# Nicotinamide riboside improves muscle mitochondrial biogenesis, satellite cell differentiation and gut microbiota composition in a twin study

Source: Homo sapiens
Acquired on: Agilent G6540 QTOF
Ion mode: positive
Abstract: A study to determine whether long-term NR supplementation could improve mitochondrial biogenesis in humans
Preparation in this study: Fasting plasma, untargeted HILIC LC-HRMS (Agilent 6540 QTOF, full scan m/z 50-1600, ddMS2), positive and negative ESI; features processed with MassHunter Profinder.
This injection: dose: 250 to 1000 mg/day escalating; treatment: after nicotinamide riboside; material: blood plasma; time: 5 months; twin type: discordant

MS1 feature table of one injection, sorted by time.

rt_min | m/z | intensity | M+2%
4.85 | 626.848 | 4.4e2 | -
4.85 | 1576.665 | 4.3e2 | -
4.85 | 156.112 | 4.0e2 | -
4.85 | 694.831 | 4.0e2 | -
4.85 | 560.520 | 3.8e2 | -
4.86 | 556.860 | 1.2e3 | -
4.86 | 488.872 | 9.9e2 | -
4.86 | 259.150 | 4.8e2 | -
4.86 | 676.864 | 4.7e2 | -
4.86 | 126.103 | 4.5e2 | -
4.86 | 702.535 | 4.4e2 | -
4.86 | 615.485 | 4.4e2 | -
4.86 | 762.817 | 3.7e2 | -
4.87 | 125.107 | 1.7e3 | -
4.87 | 420.884 | 1.5e3 | -
4.87 | 408.369 | 1.3e3 | -
4.87 | 570.457 | 1.3e3 | -
4.87 | 624.847 | 9.0e2 | -
4.87 | 125.032 | 5.5e2 | -
4.87 | 225.131 | 4.8e2 | -
4.87 | 407.333 | 4.6e2 | -
4.87 | 227.154 | 3.7e2 | -
4.88 | 413.267 | 1.2e3 | -
4.88 | 308.295 | 5.3e2 | -
4.89 | 194.023 | 1.9e3 | -
4.89 | 160.097 | 1.3e3 | -
4.89 | 329.998 | 1.2e3 | -
4.89 | 133.032 | 9.8e2 | -
4.89 | 533.960 | 8.2e2 | -
4.89 | 527.434 | 7.6e2 | -
4.89 | 465.972 | 7.0e2 | -
4.89 | 59.061 | 6.6e2 | -
4.89 | 195.185 | 4.5e2 | -
4.89 | 139.049 | 4.2e2 | -
4.89 | 309.228 | 4.1e2 | -
4.89 | 484.393 | 4.0e2 | -
4.90 | 540.447 | 1.0e3 | -
4.90 | 352.897 | 9.6e2 | -
4.90 | 284.910 | 7.8e2 | -
4.90 | 450.318 | 5.4e2 | -
4.90 | 384.347 | 4.6e2 | -
4.90 | 830.802 | 3.7e2 | -
4.91 | 360.323 | 9.8e2 | -
4.91 | 760.821 | 9.1e2 | -
4.91 | 540.889 | 6.8e2 | -
4.91 | 557.441 | 4.4e2 | -
4.91 | 223.153 | 3.9e2 | -
4.91 | 425.368 | 3.8e2 | -
4.92 | 144.103 | 7.4e2 | -
4.92 | 336.308 | 5.8e2 | -
4.92 | 199.128 | 4.2e2 | -
4.92 | 242.221 | 4.1e2 | -
4.93 | 230.159 | 6.8e2 | -
4.93 | 707.492 | 6.1e2 | -
4.93 | 218.920 | 5.2e2 | -
4.93 | 409.373 | 4.9e2 | -
4.93 | 223.216 | 4.0e2 | -
4.94 | 692.832 | 1.0e3 | -
4.95 | 288.290 | 1.3e3 | -
4.95 | 364.341 | 9.5e2 | -
4.95 | 760.827 | 5.9e2 | -
4.95 | 259.152 | 5.4e2 | -
4.95 | 336.314 | 5.2e2 | -
4.95 | 90.936 | 4.8e2 | -
4.95 | 422.882 | 4.7e2 | -
4.96 | 244.191 | 4.5e2 | -
4.96 | 312.327 | 4.1e2 | -
4.96 | 558.858 | 4.1e2 | -
4.97 | 250.178 | 1.1e3 | -
4.97 | 156.114 | 3.8e2 | -
4.98 | 216.923 | 2.0e3 | -
4.98 | 556.441 | 9.8e2 | -
4.98 | 377.325 | 8.4e2 | -
4.98 | 175.105 | 5.9e2 | -
4.98 | 478.844 | 5.1e2 | -
4.98 | 266.222 | 4.9e2 | -
4.98 | 210.161 | 4.5e2 | -
4.98 | 181.170 | 4.0e2 | -
4.99 | 168.122 | 5.5e2 | -
4.99 | 203.064 | 3.9e2 | -
5.00 | 310.311 | 1.3e3 | -
5.00 | 199.133 | 5.6e2 | -
5.00 | 453.397 | 4.8e2 | -
5.00 | 425.370 | 3.7e2 | -
5.00 | 378.323 | 3.7e2 | -
5.01 | 230.156 | 6.9e2 | -
5.01 | 381.340 | 5.0e2 | -
5.01 | 157.171 | 4.7e2 | -
5.01 | 272.233 | 4.0e2 | -
5.02 | 496.421 | 1.4e3 | -
5.02 | 408.365 | 1.3e3 | -
5.02 | 383.398 | 4.0e2 | -
5.03 | 251.185 | 8.8e2 | -
5.03 | 174.124 | 7.3e2 | -
5.03 | 541.449 | 4.3e2 | -
5.03 | 171.150 | 3.9e2 | -
5.04 | 593.020 | 1.8e3 | -
5.04 | 241.155 | 1.2e3 | -
5.04 | 284.295 | 1.0e3 | -
5.04 | 470.998 | 7.1e2 | -
5.04 | 326.991 | 6.8e2 | -
5.04 | 435.323 | 6.7e2 | -
5.04 | 234.983 | 6.1e2 | -
5.04 | 122.055 | 5.9e2 | -
5.04 | 358.370 | 4.2e2 | -
5.04 | 615.488 | 4.0e2 | -
5.05 | 178.086 | 1.9e3 | -
5.05 | 468.389 | 1.4e3 | -
5.05 | 259.005 | 1.4e3 | -
5.05 | 460.968 | 6.6e2 | -
5.05 | 309.224 | 5.1e2 | -
5.05 | 157.133 | 4.7e2 | -
5.06 | 270.959 | 1.2e3 | -
5.06 | 360.321 | 4.9e2 | -
5.07 | 380.337 | 1.2e3 | -
5.07 | 382.379 | 1.1e3 | -
5.07 | 513.420 | 6.0e2 | -
5.07 | 128.080 | 3.9e2 | -
5.08 | 452.395 | 1.4e3 | -
5.08 | 158.067 | 9.7e2 | -
5.08 | 243.287 | 7.0e2 | -
5.08 | 227.174 | 6.7e2 | -
5.08 | 708.495 | 4.8e2 | -
5.09 | 284.909 | 8.3e2 | -
5.09 | 336.311 | 5.6e2 | -
5.09 | 414.269 | 4.2e2 | -
5.09 | 204.134 | 4.1e2 | -
5.09 | 407.333 | 4.0e2 | -
5.10 | 391.285 | 1.3e3 | -
5.10 | 228.197 | 1.0e3 | -
5.10 | 129.102 | 8.3e2 | -
5.10 | 439.382 | 8.1e2 | -
5.10 | 174.122 | 7.6e2 | -
5.10 | 384.348 | 4.8e2 | -
5.10 | 322.284 | 4.6e2 | -
5.10 | 333.299 | 4.4e2 | -
5.10 | 440.385 | 3.9e2 | -
5.11 | 140.069 | 1.9e3 | -
5.11 | 55.054 | 1.0e3 | -
5.11 | 663.455 | 9.2e2 | -
5.11 | 392.289 | 5.9e2 | -
5.11 | 363.309 | 4.8e2 | -
5.11 | 672.528 | 4.2e2 | -
5.11 | 315.086 | 4.0e2 | -
5.12 | 359.125 | 1.8e3 | -
5.12 | 386.124 | 7.1e2 | -
5.12 | 196.023 | 5.8e2 | -
5.12 | 537.534 | 4.6e2 | -
5.12 | 130.086 | 4.0e2 | -
5.12 | 557.445 | 4.0e2 | -
5.13 | 296.009 | 1.8e3 | -
5.13 | 228.022 | 1.0e3 | -
5.13 | 193.142 | 7.1e2 | -
5.13 | 131.082 | 6.0e2 | -
5.13 | 266.221 | 5.1e2 | -
5.13 | 546.489 | 4.6e2 | -
5.13 | 472.171 | 3.9e2 | -
5.13 | 134.966 | 3.7e2 | -
5.14 | 60.081 | 1.5e3 | -
5.14 | 384.145 | 9.9e2 | -
5.14 | 237.169 | 8.6e2 | -
5.14 | 778.516 | 6.3e2 | -
5.14 | 146.083 | 3.8e2 | -
5.15 | 154.026 | 1.6e3 | -
5.15 | 217.993 | 9.0e2 | -
5.15 | 103.039 | 8.6e2 | -
5.15 | 501.198 | 5.6e2 | -
5.15 | 156.112 | 4.9e2 | -
5.15 | 224.095 | 3.9e2 | -
5.16 | 160.109 | 1.0e3 | -
5.16 | 208.133 | 7.2e2 | -
5.16 | 219.027 | 5.1e2 | -
5.17 | 428.384 | 5.5e2 | -
5.17 | 469.394 | 5.1e2 | -
5.18 | 226.161 | 9.1e2 | -
5.18 | 923.012 | 5.6e2 | -
5.18 | 136.043 | 4.2e2 | -
5.19 | 435.323 | 8.6e2 | -
5.19 | 394.163 | 5.6e2 | -
5.20 | 382.379 | 1.1e3 | -
5.20 | 173.089 | 9.2e2 | -
5.20 | 707.493 | 5.8e2 | -
5.20 | 311.313 | 5.3e2 | -
5.21 | 136.112 | 4.4e2 | -
5.21 | 59.060 | 3.7e2 | -
5.22 | 308.293 | 6.2e2 | -
5.22 | 199.131 | 6.0e2 | -
5.22 | 212.176 | 5.4e2 | -
5.24 | 109.075 | 7.0e2 | -
5.24 | 168.124 | 5.3e2 | -
5.24 | 309.228 | 5.3e2 | -
5.24 | 336.315 | 5.0e2 | -
5.25 | 173.080 | 7.5e2 | -
5.25 | 208.133 | 7.4e2 | -
5.25 | 204.132 | 4.1e2 | -
5.25 | 281.196 | 3.8e2 | -
5.25 | 644.496 | 3.8e2 | -
5.27 | 90.935 | 4.2e2 | -
5.28 | 250.177 | 7.8e2 | -
5.28 | 386.122 | 7.0e2 | -
5.28 | 628.502 | 5.0e2 | -
5.28 | 559.514 | 4.5e2 | -
5.28 | 365.343 | 4.2e2 | -
5.29 | 114.056 | 7.9e2 | -
5.29 | 453.398 | 4.5e2 | -
5.30 | 414.270 | 6.5e2 | -
5.30 | 425.367 | 6.0e2 | -
5.30 | 237.233 | 5.4e2 | -
5.30 | 139.050 | 5.0e2 | -
5.30 | 376.309 | 5.0e2 | -
5.31 | 265.117 | 6.8e2 | -
5.31 | 330.099 | 6.1e2 | -
5.31 | 227.176 | 6.0e2 | -
5.31 | 316.321 | 5.7e2 | -
5.31 | 115.086 | 4.0e2 | -
5.31 | 679.515 | 3.9e2 | -
5.31 | 145.098 | 3.8e2 | -
5.32 | 139.123 | 1.1e3 | -
5.32 | 223.154 | 9.0e2 | -
5.32 | 239.149 | 7.7e2 | -
5.32 | 65.019 | 4.6e2 | -
5.33 | 222.113 | 1.2e3 | -
5.33 | 416.147 | 1.2e3 | -
5.33 | 599.236 | 1.1e3 | -
5.33 | 502.200 | 7.8e2 | -
5.33 | 150.112 | 6.1e2 | -
5.33 | 89.060 | 5.2e2 | -
5.33 | 446.136 | 4.8e2 | -
5.33 | 572.237 | 3.8e2 | -
5.33 | 167.013 | 3.7e2 | -
5.34 | 123.045 | 1.8e3 | -
5.34 | 685.436 | 9.8e2 | -
5.34 | 119.050 | 8.8e2 | -
5.34 | 415.057 | 6.5e2 | -
5.34 | 472.174 | 6.4e2 | -
5.34 | 360.128 | 6.3e2 | -
5.34 | 224.095 | 6.1e2 | -
5.34 | 362.018 | 5.7e2 | -
5.34 | 266.223 | 5.5e2 | -
5.34 | 226.187 | 4.1e2 | -
5.35 | 406.329 | 1.0e3 | -
5.35 | 413.084 | 8.6e2 | -
5.35 | 334.138 | 6.5e2 | -
5.35 | 432.118 | 5.7e2 | -
5.35 | 288.088 | 5.5e2 | -
5.35 | 450.318 | 5.0e2 | -
5.35 | 212.174 | 5.0e2 | -
5.35 | 147.045 | 4.6e2 | -
5.35 | 528.198 | 4.0e2 | -
5.37 | 140.068 | 1.5e3 | -
5.37 | 243.287 | 6.3e2 | -
5.37 | 211.069 | 6.0e2 | -
5.37 | 172.107 | 5.3e2 | -
5.37 | 541.451 | 3.9e2 | -
5.37 | 241.155 | 3.9e2 | -
5.38 | 228.195 | 1.0e3 | -
5.38 | 276.145 | 8.2e2 | -
5.38 | 227.174 | 6.2e2 | -
5.38 | 358.309 | 4.1e2 | -
5.38 | 156.113 | 4.0e2 | -
5.38 | 409.369 | 3.9e2 | -
5.39 | 132.102 | 1.7e3 | -
5.39 | 266.173 | 8.0e2 | -
5.40 | 80.948 | 1.7e3 | -
5.40 | 143.080 | 4.1e2 | -
5.41 | 82.945 | 7.0e2 | -
5.41 | 182.985 | 6.4e2 | -
5.41 | 384.346 | 5.3e2 | -
5.41 | 569.380 | 4.7e2 | -
5.42 | 457.161 | 7.3e2 | -
5.42 | 145.984 | 5.7e2 | -
5.42 | 210.159 | 5.4e2 | -
5.42 | 334.134 | 4.5e2 | -
5.42 | 223.115 | 4.3e2 | -
5.42 | 378.320 | 4.0e2 | -
5.42 | 615.485 | 3.9e2 | -
5.43 | 241.130 | 7.9e2 | -
5.43 | 376.299 | 7.8e2 | -
5.43 | 212.144 | 6.8e2 | -
5.43 | 377.322 | 5.7e2 | -
5.43 | 145.049 | 4.7e2 | -
5.43 | 453.392 | 4.2e2 | -
5.43 | 679.509 | 4.0e2 | -
5.44 | 221.026 | 1.6e3 | -
5.44 | 105.954 | 1.4e3 | -
5.44 | 56.049 | 1.0e3 | -
5.44 | 431.164 | 9.1e2 | -
5.44 | 138.058 | 8.3e2 | -
5.44 | 546.489 | 8.1e2 | -
5.44 | 388.351 | 4.2e2 | -
5.44 | 408.181 | 4.0e2 | -
5.44 | 171.150 | 3.8e2 | -
5.45 | 265.024 | 7.0e2 | -
5.45 | 272.231 | 5.6e2 | -
5.45 | 412.088 | 4.7e2 | -
5.45 | 196.143 | 4.6e2 | -
5.45 | 212.176 | 4.1e2 | -
5.45 | 157.132 | 4.1e2 | -
5.45 | 316.082 | 4.0e2 | -
5.45 | 362.334 | 4.0e2 | -
5.45 | 322.288 | 4.0e2 | -
5.46 | 188.104 | 1.9e3 | -
5.46 | 163.062 | 6.4e2 | -
5.46 | 686.439 | 5.9e2 | -
5.47 | 501.199 | 1.8e3 | -
5.47 | 142.096 | 6.7e2 | -
5.47 | 199.102 | 6.0e2 | -
5.47 | 333.299 | 5.4e2 | -
5.47 | 174.124 | 5.3e2 | -
5.47 | 202.069 | 4.7e2 | -
5.48 | 220.031 | 1.3e3 | -
5.48 | 145.098 | 8.9e2 | -
5.48 | 367.143 | 8.0e2 | -
5.48 | 394.163 | 5.8e2 | -
5.48 | 195.185 | 5.6e2 | -
5.49 | 105.042 | 1.3e3 | -
5.50 | 413.266 | 1.7e3 | -
5.50 | 180.087 | 1.7e3 | -
5.50 | 376.304 | 1.1e3 | -
5.50 | 256.175 | 5.7e2 | -
5.50 | 171.185 | 5.3e2 | -
5.50 | 358.307 | 4.9e2 | -
5.50 | 289.071 | 4.6e2 | -
5.50 | 409.374 | 4.4e2 | -
5.51 | 390.106 | 6.5e2 | -
5.51 | 453.398 | 5.7e2 | -
5.51 | 502.200 | 4.7e2 | -
5.51 | 407.334 | 3.7e2 | -
5.52 | 79.990 | 8.0e2 | -
5.52 | 212.141 | 7.5e2 | -
5.52 | 120.049 | 5.3e2 | -
5.52 | 208.135 | 5.3e2 | -
5.52 | 226.130 | 4.4e2 | -
5.52 | 585.473 | 4.0e2 | -
5.52 | 388.358 | 3.8e2 | -
5.53 | 155.082 | 6.6e2 | -
5.53 | 330.098 | 6.0e2 | -
5.53 | 266.224 | 4.9e2 | -
5.53 | 161.094 | 4.9e2 | -
5.54 | 90.935 | 5.4e2 | -
5.54 | 234.220 | 4.7e2 | -
5.54 | 208.130 | 3.9e2 | -
5.55 | 309.227 | 5.4e2 | -
5.55 | 265.117 | 4.7e2 | -
5.55 | 360.126 | 4.3e2 | -
5.56 | 377.325 | 6.1e2 | -
5.56 | 497.425 | 5.4e2 | -
5.56 | 231.084 | 5.2e2 | -
5.56 | 644.495 | 5.0e2 | -
5.56 | 173.129 | 4.6e2 | -
5.57 | 143.082 | 1.6e3 | -
5.57 | 244.190 | 4.8e2 | -
5.57 | 780.634 | 4.4e2 | -
5.57 | 187.058 | 3.9e2 | -
5.57 | 103.050 | 3.8e2 | -
5.58 | 227.177 | 6.2e2 | -
5.59 | 316.982 | 1.6e3 | -
5.59 | 148.004 | 1.3e3 | -
5.59 | 420.015 | 1.3e3 | -
5.59 | 441.998 | 9.6e2 | -
5.59 | 308.294 | 7.0e2 | -
5.59 | 174.123 | 4.0e2 | -
5.60 | 185.959 | 4.2e2 | -
5.61 | 707.489 | 5.7e2 | -
5.61 | 145.076 | 4.2e2 | -
5.62 | 382.378 | 1.3e3 | -
5.62 | 276.198 | 3.7e2 | -
5.63 | 111.092 | 3.9e2 | -
5.64 | 230.096 | 1.7e3 | -
5.64 | 252.077 | 8.7e2 | -
5.64 | 322.289 | 4.7e2 | -
5.65 | 173.078 | 6.2e2 | -
5.65 | 311.314 | 4.7e2 | -
5.66 | 413.266 | 1.8e3 | -
5.66 | 430.914 | 1.7e3 | -
5.66 | 144.063 | 1.7e3 | -
5.66 | 294.939 | 1.6e3 | -
5.66 | 199.129 | 1.6e3 | -
5.66 | 362.927 | 1.4e3 | -
5.66 | 199.630 | 1.1e3 | -
5.66 | 250.178 | 6.5e2 | -
5.66 | 372.185 | 4.6e2 | -
5.67 | 158.965 | 1.8e3 | -
5.67 | 90.976 | 1.5e3 | -
5.67 | 105.042 | 1.0e3 | -
5.67 | 140.068 | 9.9e2 | -
5.67 | 216.923 | 5.6e2 | -
5.67 | 125.031 | 4.7e2 | -
5.67 | 156.113 | 3.8e2 | -
5.68 | 378.325 | 4.0e2 | -
5.69 | 322.285 | 6.4e2 | -
5.69 | 409.371 | 3.9e2 | -
5.70 | 556.443 | 1.0e3 | -
5.70 | 165.112 | 6.2e2 | -
5.70 | 142.098 | 5.5e2 | -
5.70 | 428.387 | 4.1e2 | -
5.71 | 203.103 | 8.5e2 | -
5.71 | 143.118 | 7.0e2 | -
5.71 | 312.325 | 5.0e2 | -
5.71 | 702.532 | 4.1e2 | -
